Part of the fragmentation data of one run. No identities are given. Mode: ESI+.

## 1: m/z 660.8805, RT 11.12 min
200.9480 20
216.9174 18
225.0498 19
226.9502 100
226.9703 31
242.9186 18
281.9043 24
342.9952 21
362.9240 29
423.0074 22
431.0379 20
449.0348 17
592.9035 27
642.4236 22

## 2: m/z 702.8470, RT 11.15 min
216.9226 11
225.0559 12
226.9502 100
226.9752 12
238.9209 10
242.9426 9
294.9158 21
362.9114 9
362.9221 12
362.9305 11
363.9328 9
430.9155 41
430.9508 13
459.9189 10

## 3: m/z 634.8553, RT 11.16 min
198.9530 18
198.9638 12
226.0563 12
226.9525 100
250.8834 19
318.7970 12
318.8559 13
322.8262 14
361.0304 18
362.9277 74
362.9525 15
430.9113 42
470.7305 12
498.9383 17

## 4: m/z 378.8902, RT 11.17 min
195.1247 77
199.1261 56
208.8871 80
226.8977 57
226.9554 36
231.1401 42
233.0364 29
236.8762 37
250.0999 27
295.9223 29
311.1240 38
322.9555 40
333.0551 39
337.9664 100

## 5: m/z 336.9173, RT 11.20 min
196.9213 23
208.8891 52
213.9324 25
222.8632 25
224.9201 28
225.0479 100
240.2657 25
247.2779 27
247.8632 25
279.0955 23
296.9331 26
305.1368 54
312.0535 28
335.0731 26

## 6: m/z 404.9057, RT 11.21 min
200.9536 100
203.0396 23
226.9472 17
226.9598 23
243.0856 17
262.9337 18
264.9431 18
278.8986 17
303.0290 28
323.1454 18
338.8828 18
339.0313 21
339.0800 18
387.3600 18

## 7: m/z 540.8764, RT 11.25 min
200.9517 43
200.9632 22
216.9204 17
225.0605 14
226.9398 19
226.9512 63
265.0532 15
294.9222 31
327.2002 56
335.0273 14
336.8119 16
336.9232 100
404.9080 24
444.8879 17

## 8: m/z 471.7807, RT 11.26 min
200.9532 100
208.9155 11
210.9182 11
224.9339 12
226.9543 35
239.1233 11
263.1546 15
293.0577 12
294.9187 69
306.8844 15
363.0605 13
397.7935 11
407.0099 23
469.3340 32

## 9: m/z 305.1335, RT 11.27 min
200.1091 21
202.0366 11
202.0954 12
203.8772 15
206.8804 14
208.8734 11
230.1547 19
234.2344 16
236.1336 14
237.2287 17
245.1198 100
246.0133 12
246.1070 12
247.9572 15

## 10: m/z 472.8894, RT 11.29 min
200.9532 100
225.0533 10
226.8968 10
226.9533 35
228.9649 8
231.0962 8
258.1058 8
260.9096 8
288.9243 10
294.9236 16
314.8403 10
376.9344 8
413.2644 12
470.5165 8

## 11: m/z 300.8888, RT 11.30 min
204.9213 30
207.0742 22
216.9905 22
219.1289 22
222.8655 18
239.2322 19
244.8933 23
245.1183 100
256.8997 17
258.8884 17
263.2018 21
272.0717 18
283.1714 21
299.1980 19

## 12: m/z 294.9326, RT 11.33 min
194.9500 18
203.0727 51
212.9975 23
220.1362 21
221.1207 18
225.0573 85
226.0556 26
226.9563 100
227.0602 24
237.9223 21
245.1210 23
248.0319 23
262.1449 20
268.2398 20

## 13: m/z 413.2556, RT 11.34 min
195.1446 25
200.9493 30
207.2020 23
210.9706 39
218.9135 37
225.0544 29
226.9527 100
226.9639 40
242.1557 25
276.9387 43
278.8944 31
288.9189 35
301.1446 56
344.8633 25

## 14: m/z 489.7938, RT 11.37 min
198.9497 20
200.9501 15
216.8845 15
216.9257 77
216.9472 28
226.0524 19
226.9528 100
242.9854 13
260.8923 14
288.9271 35
305.0351 20
317.9436 16
352.8994 25
419.3395 13

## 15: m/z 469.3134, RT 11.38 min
200.9524 63
216.9161 18
226.8892 22
226.9481 23
245.1183 77
246.1238 18
262.9238 31
282.8801 15
283.1737 100
294.9226 63
332.8643 17
362.7280 14
375.9559 19
384.9322 16

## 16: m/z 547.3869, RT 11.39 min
200.9513 13
225.0523 7
226.9487 27
284.9929 6
298.3555 6
305.1394 100
306.1391 17
313.0309 7
318.7860 8
323.1530 27
336.8014 7
453.7812 11
458.8780 6
489.8066 18

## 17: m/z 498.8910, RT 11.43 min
225.0553 21
225.0794 4
226.9512 100
226.9937 5
265.0477 4
283.1763 7
284.1821 6
293.0486 4
307.0023 5
327.2063 6
361.0285 11
362.9289 10
430.8999 4

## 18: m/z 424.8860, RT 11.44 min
195.1168 6
195.1262 5
203.0740 21
218.9193 5
220.9332 10
226.9547 8
239.1467 22
241.9366 4
245.1170 100
245.1587 8
246.1206 26
263.1298 4
272.9359 4
288.9249 18

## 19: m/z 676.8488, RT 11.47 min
200.9562 38
200.9669 28
225.0556 31
226.9522 100
226.9726 29
242.9263 29
294.9212 19
294.9461 19
362.9105 21
404.9121 59
472.9016 25
495.2571 19
508.1131 20
663.4623 18

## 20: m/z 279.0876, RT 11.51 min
195.9151 6
199.1855 6
201.0469 100
201.0804 6
202.0126 6
202.0649 6
203.0060 7
217.0470 9
219.0473 9
219.0600 20
219.1380 8
219.1742 6
220.0601 7
250.1803 11

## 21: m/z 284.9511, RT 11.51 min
198.9652 63
199.0359 67
203.0147 59
207.1183 67
216.0894 55
217.1844 57
219.1312 55
223.0667 63
230.1524 59
241.1848 69
245.1090 59
250.1822 100
251.0522 65
283.2048 61

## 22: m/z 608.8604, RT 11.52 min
200.9514 68
216.9244 18
225.0548 21
226.0558 15
226.9521 100
288.9264 20
308.9827 15
336.9268 96
340.9544 20
404.9094 21
404.9243 22
416.8713 21
453.0482 16
472.9094 29

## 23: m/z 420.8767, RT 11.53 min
195.1205 27
206.9663 27
216.9265 100
218.9132 41
226.9521 90
239.1967 25
258.9746 28
303.0364 25
322.9546 37
322.9665 48
339.0039 29
355.0087 57
363.3172 29
419.3471 42

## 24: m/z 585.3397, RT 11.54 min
226.9528 100
246.9458 14
265.0438 11
288.9263 22
300.8967 13
336.9282 16
354.0279 15
362.9256 18
371.2343 18
372.9404 11
382.9205 30
392.8859 16
472.9186 18
473.8428 12

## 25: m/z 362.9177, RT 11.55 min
203.0627 11
217.0130 13
225.0512 48
226.0948 13
226.9530 100
226.9726 19
244.9412 14
246.8688 13
251.0424 12
251.1783 13
277.2216 12
292.8795 13
293.1415 13
296.9911 13

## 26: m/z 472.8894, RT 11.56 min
200.9514 100
200.9683 29
209.0372 8
218.8910 11
220.9389 12
226.9506 64
244.9388 8
294.9159 39
336.9299 9
379.0289 13
425.0136 9
462.7687 8
470.3306 12
471.3304 10

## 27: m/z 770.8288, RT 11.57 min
200.9520 18
226.9507 100
226.9671 20
226.9829 8
228.9454 7
253.9430 7
288.9225 7
294.9225 7
294.9412 6
357.1477 9
362.9160 7
430.9078 22
430.9409 7
488.8839 9

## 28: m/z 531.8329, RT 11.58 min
226.0583 38
226.9505 100
242.9678 26
260.9382 28
262.9198 35
270.9716 28
285.8144 44
318.7985 36
330.9063 42
336.8007 87
337.7981 27
398.8952 28
426.7993 33
489.8012 40

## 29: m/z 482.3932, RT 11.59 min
213.0556 9
226.9541 38
271.9808 9
276.9346 12
280.9046 12
283.1757 100
283.2005 19
284.1639 20
284.1760 12
341.1692 9
345.0750 12
413.0406 9
428.8323 12
465.3714 12

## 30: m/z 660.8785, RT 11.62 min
225.0508 36
226.9514 100
256.9536 17
288.9220 21
362.9170 27
362.9273 29
392.9315 15
406.9674 12
430.9070 18
440.9192 14
456.8373 17
480.3109 12
547.9517 14
560.7516 15
